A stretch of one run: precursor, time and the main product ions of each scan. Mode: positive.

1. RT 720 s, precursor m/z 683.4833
615.497 (100)
616.500 (51)
617.501 (10)

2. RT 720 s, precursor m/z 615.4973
615.497 (100)
615.580 (12)

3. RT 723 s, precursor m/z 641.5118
626.589 (4)
641.511 (100)

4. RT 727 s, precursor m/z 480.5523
480.553 (100)

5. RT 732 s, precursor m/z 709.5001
640.563 (11)
641.511 (100)
642.517 (58)
643.515 (10)
705.802 (22)
706.137 (13)
706.474 (16)
706.811 (8)
707.159 (4)

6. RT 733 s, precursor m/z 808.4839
164.012 (2)
167.981 (6)
184.075 (4)
185.990 (3)
301.212 (2)
373.211 (6)
415.221 (3)
480.248 (4)
487.220 (6)
488.228 (2)
530.254 (2)
552.242 (5)
641.511 (6)
642.513 (3)
808.487 (100)

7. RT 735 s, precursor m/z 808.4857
167.980 (5)
184.075 (3)
185.990 (6)
301.215 (4)
373.213 (7)
415.231 (3)
480.246 (4)
487.225 (6)
552.246 (9)
641.512 (9)
671.519 (3)
672.504 (3)
808.486 (100)

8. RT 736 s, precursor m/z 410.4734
410.418 (4)
410.472 (100)

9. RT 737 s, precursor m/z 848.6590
567.258 (2)
848.659 (100)

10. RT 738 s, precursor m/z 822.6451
264.268 (1)
628.603 (1)
822.643 (100)

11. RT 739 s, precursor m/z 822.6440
822.413 (1)
822.644 (100)
822.858 (1)

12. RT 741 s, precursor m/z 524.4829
119.085 (4)
241.196 (6)
269.223 (4)
318.315 (5)
432.419 (5)
522.539 (5)
522.597 (100)
524.482 (12)

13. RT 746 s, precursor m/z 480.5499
478.505 (6)
480.550 (100)

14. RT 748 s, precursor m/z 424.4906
424.485 (100)

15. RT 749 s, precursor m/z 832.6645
667.540 (1)
832.664 (100)

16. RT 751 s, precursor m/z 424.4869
424.421 (6)
424.487 (100)

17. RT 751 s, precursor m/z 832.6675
832.664 (100)

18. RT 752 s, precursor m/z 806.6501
167.980 (1)
184.074 (3)
185.991 (1)
264.268 (2)
373.212 (2)
415.221 (1)
487.224 (2)
488.225 (1)
535.265 (1)
552.256 (1)
806.649 (100)

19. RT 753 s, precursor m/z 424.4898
424.489 (100)

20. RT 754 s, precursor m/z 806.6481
167.979 (2)
184.072 (4)
185.993 (1)
264.265 (2)
301.210 (1)
373.213 (2)
535.269 (1)
552.245 (2)
806.650 (100)

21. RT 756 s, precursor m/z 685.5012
617.510 (100)
618.513 (35)
619.516 (8)

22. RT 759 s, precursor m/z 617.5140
455.991 (7)
477.986 (10)
540.007 (22)
558.025 (13)
617.513 (100)

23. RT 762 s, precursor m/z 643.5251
264.271 (7)
643.527 (100)

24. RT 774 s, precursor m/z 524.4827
133.103 (5)
318.309 (6)
432.419 (6)
492.460 (6)
522.595 (100)
524.486 (13)

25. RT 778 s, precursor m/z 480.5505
270.318 (3)
478.538 (5)
480.550 (100)

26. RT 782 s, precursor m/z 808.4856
120.968 (2)
164.010 (3)
167.983 (5)
184.076 (6)
185.075 (2)
185.990 (4)
301.212 (4)
373.210 (8)
374.215 (2)
480.246 (4)
487.222 (7)
488.220 (3)
552.247 (4)
553.254 (3)
671.502 (4)
672.502 (2)
769.484 (2)
806.637 (2)
808.486 (100)

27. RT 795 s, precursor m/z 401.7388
115.962 (13)
116.971 (9)
133.973 (8)
136.933 (5)
154.944 (8)
172.954 (6)
191.039 (5)
210.970 (6)
228.981 (7)
246.986 (6)
247.930 (6)
367.195 (100)
368.199 (25)
385.210 (6)

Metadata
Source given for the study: food metagenome
Acquired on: maXis
Setting: food
Extract: ethanol
Food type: Egg_yolk_only_raw
Material: egg yolk, soft boiled, runny
Method: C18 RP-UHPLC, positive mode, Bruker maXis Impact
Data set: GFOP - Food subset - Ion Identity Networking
